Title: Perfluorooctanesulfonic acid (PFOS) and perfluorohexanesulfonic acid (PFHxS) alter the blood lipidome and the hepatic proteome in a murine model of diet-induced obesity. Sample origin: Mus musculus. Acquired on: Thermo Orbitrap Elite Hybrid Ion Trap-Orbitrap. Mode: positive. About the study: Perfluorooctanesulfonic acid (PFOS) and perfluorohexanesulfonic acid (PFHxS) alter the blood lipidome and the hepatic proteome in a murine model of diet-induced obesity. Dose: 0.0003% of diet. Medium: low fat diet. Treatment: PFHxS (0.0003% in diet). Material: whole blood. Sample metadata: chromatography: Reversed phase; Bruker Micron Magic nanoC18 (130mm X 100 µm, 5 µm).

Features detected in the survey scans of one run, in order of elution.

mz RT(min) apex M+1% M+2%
355.466 42.64 2.5e3 - -
354.658 42.64 1.6e3 - -
355.481 42.64 1.5e3 - -
354.754 42.66 1.7e3 - -
354.635 42.70 1.1e3 - -
651.143 42.73 3.1e3 - -
419.995 42.73 2.7e3 - -
498.118 42.73 2.3e3 - -
400.005 42.73 1.4e3 - -
537.966 42.73 1.0e3 - -
707.491 42.73 7.4e2 - -
593.156 42.81 5.5e3 47 34
761.200 42.81 5.0e3 - -
628.193 42.81 3.4e3 43 42
683.006 42.81 2.0e3 - -
1044.264 42.81 1.7e3 - -
368.992 42.81 1.4e3 - -
575.412 42.81 1.4e3 - -
531.385 42.81 1.3e3 - -
619.438 42.81 1.3e3 - -
395.099 42.81 1.3e3 - -
785.145 42.81 1.3e3 - -
663.464 42.81 1.1e3 - -
473.024 42.81 8.6e2 - -
653.143 42.81 8.4e2 - -
729.140 42.81 7.5e2 - -
443.334 42.88 1.6e3 - -
433.047 42.88 1.1e3 - -
695.131 42.88 8.5e2 - -
356.335 42.88 7.5e2 - -
544.339 42.88 6.4e2 - -
950.218 42.88 6.0e2 - -
802.162 42.88 6.0e2 - -
460.987 42.94 1.6e3 - -
610.985 42.94 1.5e3 - -
355.441 42.94 1.3e3 - -
549.057 42.94 1.3e3 - -
1082.259 42.94 1.2e3 - -
405.961 42.94 1.1e3 - -
384.987 42.94 9.1e2 - -
875.200 42.94 7.8e2 - -
714.090 42.94 6.5e2 - -
760.200 43.01 8.1e3 - -
1075.305 43.01 3.5e3 - -
625.037 43.01 3.0e3 - -
605.548 43.01 2.4e3 - -
725.162 43.01 2.2e3 - -
478.997 43.01 2.0e3 - -
403.018 43.01 1.9e3 - -
909.238 43.01 1.8e3 - -
491.035 43.01 1.6e3 - -
565.053 43.01 1.6e3 48 39
354.337 43.01 1.6e3 - -
367.376 43.01 1.6e3 - -
410.382 43.01 1.5e3 - -
641.634 43.01 1.5e3 - -
354.589 43.01 1.4e3 - -
679.154 43.01 1.3e3 - -
1062.497 43.01 1.1e3 100 64
582.102 43.01 9.5e2 - -
354.346 43.01 9.3e2 - -
467.156 43.01 8.8e2 - -
821.208 43.01 8.8e2 - -
757.025 43.01 8.1e2 - -
713.109 43.01 7.4e2 - -
361.031 43.01 7.1e2 - -
647.182 43.01 6.5e2 - -
731.577 43.01 6.2e2 - -
783.166 43.05 5.3e3 64 38
469.117 43.05 5.0e3 31 -
535.969 43.05 3.8e3 - -
365.113 43.05 3.1e3 - -
393.296 43.05 1.8e3 - -
639.071 43.05 1.6e3 58 -
545.115 43.05 1.4e3 - -
354.808 43.05 1.4e3 - -
635.127 43.05 1.1e3 - -
507.105 43.05 1.1e3 - -
931.203 43.05 1.0e3 75 -
354.763 43.05 9.3e2 - -
1077.305 43.05 8.4e2 - -
413.325 43.08 3.3e3 - -
354.559 43.08 8.4e2 - -
1097.257 43.08 7.8e2 - -
369.989 43.12 1.1e3 - -
553.016 43.12 7.7e2 - -
680.155 43.12 7.5e2 - -
355.615 43.12 6.8e2 - -
655.121 43.14 1.1e3 - -
538.518 43.14 8.2e2 - -
1149.324 43.14 7.7e2 - -
1077.262 43.16 1.1e4 87 74
534.969 43.16 9.9e3 - -
401.021 43.16 9.5e3 21 -
758.568 43.16 9.1e3 42 -
741.194 43.16 9.0e3 63 41
392.293 43.16 8.5e3 - -
447.100 43.16 8.3e3 29 18
579.104 43.16 7.2e3 - -
366.373 43.16 6.8e3 - -
